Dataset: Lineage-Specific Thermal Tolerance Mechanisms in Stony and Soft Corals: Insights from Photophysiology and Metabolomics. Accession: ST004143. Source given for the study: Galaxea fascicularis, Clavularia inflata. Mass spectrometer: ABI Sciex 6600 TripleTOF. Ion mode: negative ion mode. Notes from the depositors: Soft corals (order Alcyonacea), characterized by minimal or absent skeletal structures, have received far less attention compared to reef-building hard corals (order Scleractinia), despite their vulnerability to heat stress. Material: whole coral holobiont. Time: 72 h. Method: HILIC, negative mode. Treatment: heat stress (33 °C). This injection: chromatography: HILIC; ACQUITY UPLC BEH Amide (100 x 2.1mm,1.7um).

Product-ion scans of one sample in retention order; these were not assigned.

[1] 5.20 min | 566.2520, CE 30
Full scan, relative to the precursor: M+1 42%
516.219 268
522.230 123
534.224 999
534.296 124
548.233 50
566.257 613

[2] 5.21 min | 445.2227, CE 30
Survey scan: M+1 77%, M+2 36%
267.105 999

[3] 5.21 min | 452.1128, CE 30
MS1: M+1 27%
94.030 999

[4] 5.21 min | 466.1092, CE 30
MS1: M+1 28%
134.046 999
203.972 195
250.015 72

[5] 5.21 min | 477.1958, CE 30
154.012 241
154.049 181
198.042 171
260.141 607
267.104 159
300.135 210
403.191 999
415.164 148
433.208 152
433.222 202

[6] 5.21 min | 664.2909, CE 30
141.026 53
628.369 999
646.281 450
664.286 571

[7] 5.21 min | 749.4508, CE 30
748.888 15
749.323 45
749.387 119
749.452 999

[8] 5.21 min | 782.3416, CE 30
415.118 17
694.311 140
694.346 167
710.297 33
710.331 82
722.329 88
764.334 23
764.380 45
782.344 999

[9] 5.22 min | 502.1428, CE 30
72.993 999
428.214 472

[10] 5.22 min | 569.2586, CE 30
61.988 21
488.917 60
569.258 999

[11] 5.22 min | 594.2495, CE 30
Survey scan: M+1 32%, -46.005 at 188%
59.011 47
512.126 139
564.258 679
594.246 999

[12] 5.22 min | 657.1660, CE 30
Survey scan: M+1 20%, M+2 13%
128.037 230
168.033 139
196.048 33
249.053 999
249.080 113
354.084 180
358.197 90
454.130 51
582.306 58
613.334 178

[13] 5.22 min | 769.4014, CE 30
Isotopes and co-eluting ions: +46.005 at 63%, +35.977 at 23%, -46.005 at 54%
134.049 15
725.411 35
769.411 999

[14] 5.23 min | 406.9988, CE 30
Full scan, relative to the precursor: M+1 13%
59.016 646
96.959 310
127.050 592
128.047 713
152.990 260
182.070 284
251.133 999
280.940 880
285.025 887

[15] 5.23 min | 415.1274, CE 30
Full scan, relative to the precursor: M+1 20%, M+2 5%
61.989 150
113.023 113
126.025 95
139.031 75
197.037 89
197.085 999
223.064 79
237.090 82
337.101 58
365.090 101

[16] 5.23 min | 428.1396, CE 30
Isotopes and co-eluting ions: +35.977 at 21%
134.047 999
228.096 25

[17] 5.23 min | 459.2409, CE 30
128.038 999
330.211 214
429.193 976

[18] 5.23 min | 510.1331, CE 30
134.044 68
348.072 110
450.125 999

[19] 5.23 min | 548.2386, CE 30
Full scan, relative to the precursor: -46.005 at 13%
61.989 228
485.237 956
486.205 478
530.235 999

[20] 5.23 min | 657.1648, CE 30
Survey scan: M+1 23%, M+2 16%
128.033 358
134.048 73
168.030 123
171.073 83
249.051 999
305.080 111
657.157 122
657.174 893

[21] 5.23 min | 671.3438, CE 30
265.142 126
627.358 999
671.350 100

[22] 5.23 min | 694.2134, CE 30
265.055 51
265.142 999
265.157 205

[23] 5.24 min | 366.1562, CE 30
59.010 40
61.988 246
148.040 285
162.057 331
230.081 158
242.125 324
253.105 83
286.130 88
286.144 440
304.153 999

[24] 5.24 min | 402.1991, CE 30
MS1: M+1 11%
55.019 125
61.988 858
74.030 218
87.008 158
130.087 193
142.048 151
144.079 583
160.072 160
358.173 999
372.189 326

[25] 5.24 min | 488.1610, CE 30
134.047 999
428.132 34
428.155 26

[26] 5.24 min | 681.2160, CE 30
59.013 19
134.048 57
306.071 842
466.135 160
512.167 56
681.226 999

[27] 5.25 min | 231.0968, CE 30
41.998 873
59.015 352
61.989 120
97.082 602
128.073 346
171.142 999

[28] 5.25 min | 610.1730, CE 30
128.033 196
231.046 186
248.269 80
249.051 999
556.060 90
574.082 271
578.161 92
583.349 92
592.172 62
610.173 517

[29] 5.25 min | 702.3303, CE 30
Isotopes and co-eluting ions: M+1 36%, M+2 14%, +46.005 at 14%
451.217 27
481.226 56
522.389 15
658.306 65
684.299 66
684.326 216
702.330 999

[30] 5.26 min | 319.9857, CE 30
83.001 60
96.044 130
99.008 247
140.035 999
200.059 328
225.982 149
286.013 448

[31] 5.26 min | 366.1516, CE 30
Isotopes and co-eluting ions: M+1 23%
59.015 481
88.039 999
188.067 172
218.077 370
246.111 786
289.125 213

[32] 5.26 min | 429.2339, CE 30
61.988 999
130.089 68
131.044 46
134.045 185
135.046 73
201.121 44
394.196 603
411.216 40
411.229 69
429.237 59

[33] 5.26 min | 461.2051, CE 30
61.987 401
138.052 999

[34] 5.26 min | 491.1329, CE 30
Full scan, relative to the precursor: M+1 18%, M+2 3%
61.988 999

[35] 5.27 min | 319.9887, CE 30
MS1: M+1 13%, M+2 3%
140.033 999
140.045 380
200.056 967
215.975 709

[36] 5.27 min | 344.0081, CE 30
98.024 266
100.933 810
116.926 145
130.095 307
165.044 863
221.161 999
267.004 439
309.144 236

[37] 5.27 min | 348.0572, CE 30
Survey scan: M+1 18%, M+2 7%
138.982 999
193.051 392

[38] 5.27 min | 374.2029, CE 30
61.989 261
166.061 712
200.043 469
227.136 999
252.135 877
258.181 355
327.161 599

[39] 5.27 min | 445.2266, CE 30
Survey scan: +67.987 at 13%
59.014 117
128.038 86
267.096 999

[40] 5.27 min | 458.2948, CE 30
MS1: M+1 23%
458.293 999

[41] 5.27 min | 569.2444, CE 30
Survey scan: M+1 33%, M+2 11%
569.222 88
569.252 999

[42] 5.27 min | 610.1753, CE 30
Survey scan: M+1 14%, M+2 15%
171.083 335
249.058 943
547.904 999
610.179 632

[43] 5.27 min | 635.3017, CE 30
635.295 999
635.331 333

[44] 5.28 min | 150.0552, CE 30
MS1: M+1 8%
41.003 999

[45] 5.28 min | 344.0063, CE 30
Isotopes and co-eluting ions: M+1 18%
100.935 572
183.056 277
218.964 303
228.036 275
242.062 496
248.975 503
263.965 666
266.997 447
282.013 574
307.980 999

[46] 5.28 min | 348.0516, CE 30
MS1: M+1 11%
120.979 445
167.061 232
175.030 446
190.047 619
193.036 375
193.056 250
208.060 648
226.070 338
252.073 500
271.019 999

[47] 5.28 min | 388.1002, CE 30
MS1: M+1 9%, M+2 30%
61.992 165
142.051 999
228.052 158
251.040 166

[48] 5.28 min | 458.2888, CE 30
458.300 999

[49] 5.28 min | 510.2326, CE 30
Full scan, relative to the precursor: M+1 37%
105.019 48
244.081 120
265.147 999

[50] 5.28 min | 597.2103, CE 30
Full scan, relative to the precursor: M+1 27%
150.055 35
244.081 999

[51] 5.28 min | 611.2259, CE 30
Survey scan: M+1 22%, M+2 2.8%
150.054 27
244.081 999

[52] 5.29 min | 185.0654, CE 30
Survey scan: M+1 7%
57.981 999

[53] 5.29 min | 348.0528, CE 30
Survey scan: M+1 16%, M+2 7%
138.990 325
175.027 422
176.028 308
190.050 880
193.042 484
208.061 999
226.076 371
234.059 665
237.045 692
252.993 277

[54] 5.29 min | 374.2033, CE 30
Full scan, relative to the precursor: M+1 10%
144.110 303
166.059 488
200.049 268
226.162 285
227.143 999
258.182 457
270.189 519
327.166 685
344.176 469
344.194 820

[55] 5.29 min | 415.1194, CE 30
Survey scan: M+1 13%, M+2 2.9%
61.988 999
139.034 47
197.087 131
200.138 28
281.116 45

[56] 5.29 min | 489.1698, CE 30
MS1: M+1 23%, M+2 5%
150.055 183
167.057 44
182.081 34
200.091 42
226.073 49
244.082 999

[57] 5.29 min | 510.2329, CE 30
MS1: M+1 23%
105.017 30
150.055 97
182.090 40
200.089 42
226.066 89
244.081 325
265.145 999
450.104 63

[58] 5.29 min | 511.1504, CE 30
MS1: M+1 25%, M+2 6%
150.054 101
167.058 50
200.088 52
226.072 51
244.082 999
248.052 143
265.138 28
266.056 100
266.153 25
511.153 439

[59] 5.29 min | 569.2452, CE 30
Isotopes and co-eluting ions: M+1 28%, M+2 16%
281.124 128
569.248 999

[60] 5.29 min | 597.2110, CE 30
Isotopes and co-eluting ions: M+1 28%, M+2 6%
150.054 41
244.083 999
